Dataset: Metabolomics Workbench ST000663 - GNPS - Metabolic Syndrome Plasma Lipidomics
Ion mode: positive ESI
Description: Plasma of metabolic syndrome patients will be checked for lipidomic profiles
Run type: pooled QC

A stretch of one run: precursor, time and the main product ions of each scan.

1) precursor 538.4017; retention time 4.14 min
{538.3994;1.00|142.0260;0.71|397.3792;0.63|281.0501;0.49|521.1188;0.32|223.0641;0.30|299.0598;0.15|503.1013;0.14|207.0334;0.11|415.0344;0.08|297.0851;0.08|283.0464;0.07|147.1165;0.07|149.0452;0.05|189.1608;0.05|175.1455;0.05|209.0081;0.04|161.1386;0.03}

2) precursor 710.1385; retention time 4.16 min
{537.0151;1.00|599.0298;0.79|710.1371;0.74|135.0614;0.35|675.0930;0.34|615.0611;0.28|197.0768;0.24|693.1241;0.24|525.0126;0.14|555.0211;0.12|666.0345;0.06|215.0896;0.06|605.7459;0.06|599.0690;0.06|524.8348;0.06|693.1053;0.05|536.9633;0.04|462.9938;0.03}

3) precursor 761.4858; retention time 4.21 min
{761.4846;1.00|219.1735;0.99|744.4603;0.09|179.1048;0.06|184.0715;0.05|688.3865;0.04|632.3257;0.03}

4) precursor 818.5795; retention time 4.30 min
{818.5902;1.00|800.5771;0.28|184.0733;0.17|428.2046;0.01|281.0486;0.01|445.1305;0.01|413.2690;0.01|782.5500;0.01|783.2214;0.01}

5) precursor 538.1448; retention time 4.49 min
{223.0631;1.00|281.0500;0.73|521.1160;0.40|207.0316;0.39|299.0597;0.30|225.0429;0.20|503.1065;0.16|297.0819;0.08|326.9688;0.07|415.0379;0.05|209.0083;0.05|538.1383;0.04|190.9977;0.04|221.0802;0.04|283.0388;0.03}

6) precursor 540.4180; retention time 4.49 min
{223.0647;1.00|225.0617;0.92|540.4136;0.87|283.0497;0.72|281.0513;0.68|523.1121;0.67|299.0622;0.45|142.0255;0.44|224.0635;0.39|301.0602;0.37|207.0306;0.33|209.0303;0.30|505.1056;0.28|282.0495;0.24|300.0635;0.16|147.0662;0.16|417.0263;0.15|208.0309;0.11}

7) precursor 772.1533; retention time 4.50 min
{661.0444;1.00|649.0463;0.45|772.1579;0.45|197.0768;0.43|599.0005;0.28|135.0625;0.20|599.0335;0.19|677.0765;0.19|661.0176;0.17|677.0275;0.13|583.0062;0.12|665.0803;0.11|737.1024;0.10|587.0416;0.09|215.0820;0.07|527.0040;0.07|755.1280;0.06|598.9788;0.06}

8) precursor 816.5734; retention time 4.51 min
{816.5746;1.00|798.5620;0.18|184.0718;0.17|782.5690;0.12|813.9529;0.04|781.4706;0.04|798.5229;0.02|781.5157;0.02|728.4890;0.02|684.5381;0.01|798.6165;0.01|782.5019;0.01|780.5371;0.01|704.3664;0.01|782.5414;0.01|161.0980;0.01|429.0808;0.01}

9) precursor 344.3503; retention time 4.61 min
{327.0781;1.00|344.3498;0.56|327.2007;0.12|215.0250;0.06|153.0696;0.06|251.0460;0.05|152.0615;0.04|327.0041;0.04|228.0941;0.04|233.0337;0.03}

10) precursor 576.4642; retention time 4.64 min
{520.1068;1.00|479.0810;0.96|463.0487;0.39|576.4684;0.20|352.2525;0.19|334.2388;0.13|299.0292;0.08|497.0844;0.08|481.0525;0.07|88.1141;0.05|535.1473;0.05|518.4534;0.05|315.0205;0.05|333.0575;0.03|559.3920;0.03|558.4681;0.03|315.0587;0.03}

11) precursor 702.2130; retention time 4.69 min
{702.2130;1.00|355.0669;0.75|371.1006;0.68|429.0856;0.52|445.1248;0.51|341.0176;0.33|281.0503;0.25|223.0651;0.19|267.0013;0.16|297.0835;0.11|667.1818;0.11|359.0285;0.07|579.8011;0.07|207.0341;0.06|147.0654;0.06|73.0481;0.05|285.0107;0.04|225.0371;0.04}

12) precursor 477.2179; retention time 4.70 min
{417.1579;1.00|335.1768;0.71|279.1135;0.37|271.2066;0.34|361.0946;0.34|223.0511;0.22|305.0339;0.21|215.1428;0.17|159.0784;0.06|243.1698;0.05|165.0251;0.04|213.1668;0.04}
